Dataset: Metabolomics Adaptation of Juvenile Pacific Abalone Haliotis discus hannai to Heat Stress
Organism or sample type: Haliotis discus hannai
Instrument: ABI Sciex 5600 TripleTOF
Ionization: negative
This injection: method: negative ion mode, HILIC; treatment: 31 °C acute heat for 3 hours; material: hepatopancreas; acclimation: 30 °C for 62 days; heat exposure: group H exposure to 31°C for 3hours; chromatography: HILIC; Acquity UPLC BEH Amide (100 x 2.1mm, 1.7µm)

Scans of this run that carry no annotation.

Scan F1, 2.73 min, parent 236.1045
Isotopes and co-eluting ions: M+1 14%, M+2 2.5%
43.019   14,
65.013   7,
79.955   30,
80.966   81,
88.039   100,
91.055   46,
92.027   14,
99.927   7,
103.058   24,
124.004   14,
136.012   7,
147.047   11,
164.075   11,
190.089   7

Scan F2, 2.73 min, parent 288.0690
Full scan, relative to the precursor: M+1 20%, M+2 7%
61.990   9,
72.010   4,
79.957   17,
80.967   11,
88.039   4,
106.980   18,
124.007   100,
144.066   4,
152.004   28,
181.010   6

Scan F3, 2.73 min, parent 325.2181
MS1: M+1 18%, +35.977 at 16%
57.032   6,
59.012   13,
80.916   6,
82.030   6,
85.030   60,
97.035   10,
100.044   6,
106.980   6,
124.005   6,
141.091   100,
144.068   13,
165.126   10,
166.110   6,
169.085   10,
181.124   6,
183.016   6,
191.108   13,
197.114   10,
209.122   30,
227.129   6,
288.055   6,
307.198   6

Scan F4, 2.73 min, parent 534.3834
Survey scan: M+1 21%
309.280   100

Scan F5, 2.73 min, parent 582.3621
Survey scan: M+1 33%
242.076   5,
305.248   15,
307.264   83,
331.263   6,
530.323   12,
532.337   100

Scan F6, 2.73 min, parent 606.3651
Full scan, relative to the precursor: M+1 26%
329.248   10,
331.265   75,
554.326   9,
556.339   100

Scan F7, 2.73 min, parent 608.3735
309.280   10,
331.263   84,
333.276   12,
534.353   14,
556.343   100,
558.357   22

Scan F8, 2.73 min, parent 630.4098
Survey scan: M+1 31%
331.265   57,
556.343   100

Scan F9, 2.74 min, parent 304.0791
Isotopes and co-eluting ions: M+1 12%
41.998   25,
59.010   25,
61.991   50,
65.998   21,
70.945   25,
71.990   25,
72.944   21,
74.008   25,
79.957   75,
80.966   50,
83.016   25,
86.001   21,
95.977   21,
97.042   21,
107.036   21,
111.017   25,
112.014   50,
120.041   21,
124.007   25,
126.982   21,
134.042   100,
135.028   25,
136.008   25,
151.023   21,
165.006   25,
200.053   25,
206.014   25,
244.063   25

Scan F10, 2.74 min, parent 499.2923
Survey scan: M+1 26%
87.974   6,
153.006   6,
171.007   12,
227.066   6,
271.228   100,
303.225   31,
331.268   6,
461.283   6

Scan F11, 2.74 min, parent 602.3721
59.014   4,
283.238   6,
303.230   100,
327.234   37,
457.226   4,
528.305   73,
552.313   31

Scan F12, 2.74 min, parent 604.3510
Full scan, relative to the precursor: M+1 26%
329.248   97,
554.326   100

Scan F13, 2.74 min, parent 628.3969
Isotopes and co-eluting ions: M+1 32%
329.248   82,
554.323   100

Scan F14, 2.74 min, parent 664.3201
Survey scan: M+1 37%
92.929   14,
94.924   41,
329.250   83,
554.329   100

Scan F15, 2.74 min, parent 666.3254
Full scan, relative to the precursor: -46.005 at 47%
92.928   11,
94.923   100,
96.921   61,
122.976   40,
526.214   7,
556.326   7,
612.243   7,
614.279   7,
616.304   7,
630.310   7

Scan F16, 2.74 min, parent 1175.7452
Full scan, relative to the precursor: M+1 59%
554.319   48,
555.332   11,
556.336   17,
604.313   61,
605.312   18,
606.312   100,
1125.682   5

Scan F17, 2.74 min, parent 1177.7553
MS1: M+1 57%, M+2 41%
329.255   5,
554.326   22,
555.342   7,
556.333   25,
557.361   7,
558.360   5,
602.473   5,
604.317   39,
605.309   14,
606.319   100,
607.305   25,
608.317   42,
628.350   5,
1125.720   5,
1127.687   5,
1175.656   14,
1175.820   5

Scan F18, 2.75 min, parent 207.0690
41.999   29,
59.011   67,
66.000   33,
71.017   29,
71.989   29,
74.009   33,
75.017   29,
79.960   67,
80.966   100,
82.960   29,
84.020   29,
97.041   29,
98.030   29,
99.021   29,
100.036   29,
106.018   29,
107.981   29,
111.032   29,
121.996   29,
124.010   29,
125.013   29,
126.005   33,
126.993   29,
134.027   29,
136.018   33,
137.011   67,
148.857   33,
151.034   33

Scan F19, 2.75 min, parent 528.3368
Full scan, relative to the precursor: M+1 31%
242.074   4,
259.238   6,
303.230   100

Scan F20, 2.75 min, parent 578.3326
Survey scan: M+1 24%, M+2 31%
303.232   100,
528.308   72

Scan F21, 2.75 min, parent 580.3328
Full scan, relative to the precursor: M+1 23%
303.232   100,
305.242   8,
528.308   73,
530.315   13

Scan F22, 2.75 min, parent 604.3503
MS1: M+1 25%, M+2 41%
329.247   84,
554.322   100

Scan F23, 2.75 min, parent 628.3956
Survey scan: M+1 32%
329.250   81,
554.322   100

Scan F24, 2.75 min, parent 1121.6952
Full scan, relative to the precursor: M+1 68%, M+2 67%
528.304   26,
578.299   100

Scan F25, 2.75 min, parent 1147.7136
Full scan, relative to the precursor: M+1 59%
528.304   25,
554.319   23,
578.299   96,
604.312   100,
1097.667   4

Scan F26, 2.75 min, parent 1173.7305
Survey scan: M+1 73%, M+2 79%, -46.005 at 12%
528.308   8,
554.325   26,
578.295   22,
604.316   100,
1147.631   8

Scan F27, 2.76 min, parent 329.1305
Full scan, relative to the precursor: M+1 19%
59.014   7,
61.986   20,
80.962   7,
83.013   7,
89.967   7,
93.975   13,
123.950   7,
132.042   7,
133.051   20,
134.034   7,
160.041   13,
161.051   47,
162.056   54,
193.039   13,
213.046   7,
220.148   13,
221.156   100,
236.100   90,
242.050   7,
243.109   7,
256.954   7,
257.093   20,
268.099   7,
269.096   7,
269.248   13,
285.131   27,
293.179   13,
329.127   13

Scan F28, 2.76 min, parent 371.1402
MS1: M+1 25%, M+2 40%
59.015   8,
126.896   8,
127.048   8,
145.056   71,
157.063   8,
175.072   100,
275.035   8

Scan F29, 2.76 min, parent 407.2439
59.015   50,
61.988   21,
72.989   21,
89.027   21,
122.968   25,
124.007   25,
130.090   25,
139.077   25,
145.053   25,
155.065   25,
169.090   25,
175.057   25,
179.117   25,
181.033   25,
197.114   25,
246.994   21,
247.118   25,
249.991   21,
254.935   21,
262.095   21,
265.077   21,
281.184   50,
343.111   25,
351.239   25,
353.257   25,
369.231   75,
371.234   100,
389.098   25

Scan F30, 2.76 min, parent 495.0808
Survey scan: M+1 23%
124.972   12,
165.016   12,
177.022   12,
205.019   12,
207.028   12,
229.014   12,
231.030   19,
233.044   12,
242.185   12,
243.030   12,
267.030   12,
269.002   19,
270.021   25,
285.040   19,
287.008   19,
301.049   12,
303.044   12,
304.239   19,
313.030   12,
329.028   19,
389.073   12,
405.053   25,
419.189   12,
433.040   25,
449.050   100,
451.071   12,
459.021   19,
477.040   53
